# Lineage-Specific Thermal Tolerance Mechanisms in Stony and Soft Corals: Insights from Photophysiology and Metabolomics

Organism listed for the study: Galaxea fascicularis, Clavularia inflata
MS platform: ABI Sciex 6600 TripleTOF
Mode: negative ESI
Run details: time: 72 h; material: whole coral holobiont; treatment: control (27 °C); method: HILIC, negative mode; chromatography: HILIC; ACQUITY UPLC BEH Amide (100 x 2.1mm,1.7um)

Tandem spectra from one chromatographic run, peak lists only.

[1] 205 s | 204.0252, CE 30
59.0127: 999 | 61.9865: 829 | 78.0346: 985 | 122.0245: 137

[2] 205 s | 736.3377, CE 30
61.9884: 999 | 277.2140: 72 | 278.2177: 43 | 397.1354: 400 | 398.1304: 338 | 399.1398: 63 | 415.1375: 102 | 416.1513: 63 | 676.3553: 138 | 676.3769: 51

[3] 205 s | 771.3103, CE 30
95.9752: 47 | 453.0906: 305 | 711.2977: 999 | 711.3671: 128

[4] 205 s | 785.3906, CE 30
327.2273: 191 | 327.2469: 127 | 397.1341: 999 | 415.1464: 382 | 725.3539: 79 | 785.3898: 99

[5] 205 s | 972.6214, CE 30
912.6068: 999 | 912.7258: 28

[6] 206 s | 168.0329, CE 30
79.9579: 999 | 138.0232: 69

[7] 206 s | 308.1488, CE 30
41.9997: 782 | 57.0351: 520 | 61.9887: 611 | 83.0476: 314 | 122.0570: 571 | 127.0480: 194 | 210.0496: 999

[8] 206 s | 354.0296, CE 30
102.0011: 999 | 115.0379: 530

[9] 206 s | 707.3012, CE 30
249.1943: 126 | 397.1362: 96 | 415.1242: 98 | 415.1438: 179 | 415.1584: 98 | 671.3192: 124 | 707.2991: 999

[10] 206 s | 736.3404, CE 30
61.9885: 999 | 275.1987: 27 | 278.2108: 45 | 397.1147: 22 | 397.1315: 100 | 398.1339: 86 | 399.1445: 39 | 415.1367: 48 | 416.1434: 22 | 676.3501: 99

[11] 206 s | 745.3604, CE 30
248.9795: 111 | 287.1952: 323 | 287.2310: 24 | 397.1325: 999 | 415.1433: 288 | 685.3508: 92

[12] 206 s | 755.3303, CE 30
397.1344: 28 | 437.1250: 25 | 439.1106: 37 | 644.2983: 30 | 673.3514: 24 | 695.3099: 999

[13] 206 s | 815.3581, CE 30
59.0147: 41 | 141.0148: 102 | 437.1133: 30 | 437.1382: 45 | 673.3113: 74 | 673.3477: 74 | 673.3732: 37 | 695.3091: 999 | 755.2995: 59 | 755.3257: 118

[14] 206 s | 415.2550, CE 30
59.0158: 664 | 61.9856: 272 | 89.0271: 489 | 371.2245: 999

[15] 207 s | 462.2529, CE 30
61.9889: 232 | 114.0174: 63 | 116.0716: 70 | 130.0903: 40 | 259.1936: 76 | 399.2587: 999

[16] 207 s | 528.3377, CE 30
216.1339: 68 | 498.3102: 35 | 498.3331: 156 | 528.3423: 999

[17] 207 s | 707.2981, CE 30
273.1830: 161 | 415.1371: 214 | 415.1483: 260 | 707.3079: 999

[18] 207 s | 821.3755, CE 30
147.0274: 999

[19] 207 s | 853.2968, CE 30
535.0799: 616 | 793.2570: 999 | 793.3025: 749 | 853.2852: 518

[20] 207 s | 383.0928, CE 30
59.0137: 148 | 61.9882: 999 | 159.0125: 91

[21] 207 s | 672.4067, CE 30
144.0631: 195 | 262.0851: 414 | 397.1430: 225 | 398.1325: 190 | 409.3044: 156 | 415.1403: 332 | 416.1353: 175 | 416.1541: 240 | 539.3337: 168 | 672.3975: 999

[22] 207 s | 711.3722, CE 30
253.2155: 55 | 397.1315: 999 | 415.1463: 174 | 651.3596: 307

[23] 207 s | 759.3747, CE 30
179.0560: 66 | 235.0778: 113 | 301.2177: 287 | 301.2421: 85 | 397.1314: 999 | 397.1589: 73 | 415.1452: 400 | 699.3195: 65 | 699.3546: 324 | 699.3779: 97

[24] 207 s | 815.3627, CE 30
141.0162: 153 | 397.1310: 122 | 437.1149: 55 | 437.1256: 55 | 673.3317: 76 | 695.3054: 999 | 755.3246: 137 | 755.3558: 80

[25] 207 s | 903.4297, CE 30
202.0710: 225 | 229.0848: 999

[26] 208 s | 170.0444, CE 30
134.8710: 999

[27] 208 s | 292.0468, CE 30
61.9881: 999 | 108.0453: 230 | 126.0540: 422 | 126.0650: 85 | 152.0399: 38 | 170.0413: 139 | 170.0490: 60 | 184.0671: 165 | 202.0696: 444 | 229.0853: 161

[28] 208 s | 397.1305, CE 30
59.0125: 769 | 145.0866: 241 | 276.9276: 999

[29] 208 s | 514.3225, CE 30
130.0885: 80 | 186.1310: 48 | 470.2897: 999 | 484.3007: 128 | 514.3182: 860

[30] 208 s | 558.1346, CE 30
148.0072: 999 | 470.2935: 243

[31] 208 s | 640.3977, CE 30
61.9899: 14 | 640.4012: 999

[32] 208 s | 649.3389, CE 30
119.0318: 79 | 251.1931: 334 | 397.1295: 999 | 397.1559: 58 | 398.1266: 29 | 399.1254: 58 | 415.1467: 355 | 622.3887: 181

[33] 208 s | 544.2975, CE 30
267.1990: 999 | 454.3297: 434 | 500.3091: 911

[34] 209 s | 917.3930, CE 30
243.0466: 999 | 857.3397: 500

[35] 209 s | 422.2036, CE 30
235.1012: 999 | 332.0851: 297

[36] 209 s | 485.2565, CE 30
110.0193: 31 | 130.0870: 34 | 201.0268: 162 | 243.1385: 139 | 256.1593: 79 | 259.1280: 64 | 300.1546: 275 | 485.2627: 999

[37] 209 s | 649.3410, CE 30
179.0574: 41 | 235.0786: 70 | 251.1932: 181 | 251.2019: 48 | 305.0863: 106 | 397.1269: 999 | 398.1519: 182 | 399.1494: 152 | 415.1435: 356 | 622.3574: 190

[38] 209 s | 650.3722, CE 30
251.2008: 595 | 252.2060: 398 | 397.1404: 499 | 398.1534: 999

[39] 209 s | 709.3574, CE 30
235.0835: 27 | 249.1895: 50 | 251.1986: 79 | 287.0717: 40 | 397.1311: 999 | 398.1321: 64 | 399.1409: 143 | 415.1431: 219 | 417.1408: 33 | 649.3375: 390

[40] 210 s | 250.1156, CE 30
82.0339: 999

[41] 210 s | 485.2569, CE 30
110.0262: 17 | 201.0269: 45 | 243.1296: 21 | 256.1642: 48 | 297.1445: 28 | 300.1426: 50 | 300.1570: 28 | 404.9060: 17 | 458.1783: 18 | 485.2597: 999

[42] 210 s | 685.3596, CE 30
227.1995: 51 | 235.0824: 32 | 305.0859: 30 | 397.1335: 999 | 415.1408: 251 | 625.3203: 100 | 625.3412: 178

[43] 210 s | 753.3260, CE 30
61.9905: 21 | 78.9209: 118 | 397.1248: 53 | 437.1133: 999 | 437.1393: 222 | 693.2836: 489 | 693.3074: 210

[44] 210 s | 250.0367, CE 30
249.9801: 999 | 250.1493: 291

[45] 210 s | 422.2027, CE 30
61.9894: 421 | 348.1658: 999

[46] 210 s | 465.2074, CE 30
41.9991: 89 | 163.0503: 140 | 223.1236: 184 | 249.1281: 173 | 251.1138: 999 | 276.1517: 501 | 282.1201: 184 | 295.1447: 141 | 348.1592: 460 | 429.2650: 568

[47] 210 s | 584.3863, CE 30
510.3547: 999

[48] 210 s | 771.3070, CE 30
249.1919: 154 | 415.1453: 133 | 435.0747: 68 | 453.0935: 416 | 711.2667: 174 | 711.2867: 999

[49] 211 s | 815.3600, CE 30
61.9883: 26 | 141.0155: 293 | 357.2023: 187 | 437.1041: 276 | 695.2946: 825 | 695.3215: 999 | 695.3876: 174 | 755.3374: 91

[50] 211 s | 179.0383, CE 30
59.0132: 887 | 116.9391: 999

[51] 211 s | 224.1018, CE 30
61.9890: 999 | 145.9551: 657

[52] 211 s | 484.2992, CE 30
61.9907: 169 | 78.9562: 190 | 128.0385: 162 | 140.0136: 506 | 196.0271: 999 | 440.3155: 299 | 448.8175: 605

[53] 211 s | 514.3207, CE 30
186.1254: 47 | 339.2046: 40 | 426.3133: 39 | 470.2918: 999 | 514.3242: 71

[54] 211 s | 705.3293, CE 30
235.0786: 38 | 247.1642: 150 | 397.1329: 999 | 415.1436: 422 | 645.2893: 95

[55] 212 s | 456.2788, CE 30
59.0131: 16 | 130.0627: 36 | 130.0851: 97 | 342.2345: 39 | 439.2620: 312 | 456.2821: 999

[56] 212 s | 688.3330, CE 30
61.9888: 999 | 262.0719: 587

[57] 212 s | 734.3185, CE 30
61.9881: 119 | 235.0838: 27 | 275.2016: 138 | 276.2035: 125 | 397.1338: 999 | 398.1363: 707 | 415.1446: 288 | 416.1500: 173 | 673.3410: 25 | 674.3452: 352

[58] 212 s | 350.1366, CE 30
41.9993: 130 | 61.9910: 210 | 127.0874: 150 | 129.0710: 454 | 171.0785: 871 | 172.0803: 524 | 225.1053: 999

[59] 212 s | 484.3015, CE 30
61.9880: 149 | 78.9557: 134 | 484.3028: 999

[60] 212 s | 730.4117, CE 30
700.4014: 70 | 700.4246: 47 | 730.4084: 999
